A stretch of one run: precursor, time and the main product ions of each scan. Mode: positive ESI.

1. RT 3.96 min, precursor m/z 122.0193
strong (>30%): 122.019
medium (5-30%): 99.003 97.008 78.997
weak (<5%): 104.008 80.993 60.987

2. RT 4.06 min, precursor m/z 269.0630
strong (>30%): 269.063 137.067 136.062

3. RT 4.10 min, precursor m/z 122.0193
strong (>30%): 122.019 97.008
medium (5-30%): 99.003 78.997
weak (<5%): 104.009 80.993 79.018 60.987

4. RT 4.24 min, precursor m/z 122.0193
strong (>30%): 122.019
medium (5-30%): 99.003 97.008 78.997
weak (<5%): 104.009 88.023 80.993 79.018 60.987 56.965

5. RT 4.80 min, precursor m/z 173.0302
strong (>30%): 150.014 122.019
medium (5-30%): 132.004 99.003 97.008 80.993
weak (<5%): 104.009

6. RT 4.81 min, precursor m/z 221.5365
strong (>30%): 153.018
medium (5-30%): 210.030 185.012 143.002 124.991 56.965
weak (<5%): 57.917

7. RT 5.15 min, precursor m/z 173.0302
strong (>30%): 150.014 122.019
medium (5-30%): 132.004 99.003 97.008 80.993
weak (<5%): 104.009

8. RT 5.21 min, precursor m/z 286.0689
strong (>30%): 263.053 261.058
medium (5-30%): 286.068 224.755 202.034 165.944 104.123 67.942
weak (<5%): 58.903

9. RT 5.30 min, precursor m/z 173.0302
strong (>30%): 150.014 122.019 99.003
medium (5-30%): 132.004 104.009 97.008
weak (<5%): 80.993

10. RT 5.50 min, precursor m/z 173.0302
strong (>30%): 150.014 122.019
medium (5-30%): 132.004 104.009 99.003 97.008
weak (<5%): 80.993

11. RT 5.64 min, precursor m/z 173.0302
strong (>30%): 150.014 122.019 99.003
medium (5-30%): 132.004 104.009 97.008
weak (<5%): 80.993

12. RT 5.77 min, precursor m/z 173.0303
strong (>30%): 150.014 122.019
medium (5-30%): 132.004 104.009 99.003 97.008
weak (<5%): 80.993

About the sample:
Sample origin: Camellia sinensis
Instrument: Thermo Q-Exactive Focus
Study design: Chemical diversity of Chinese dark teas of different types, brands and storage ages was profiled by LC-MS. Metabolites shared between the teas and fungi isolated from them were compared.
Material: dark tea leaves
Time: 6 years storage
Factory: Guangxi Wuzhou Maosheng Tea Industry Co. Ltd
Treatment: Liubao tea
Title: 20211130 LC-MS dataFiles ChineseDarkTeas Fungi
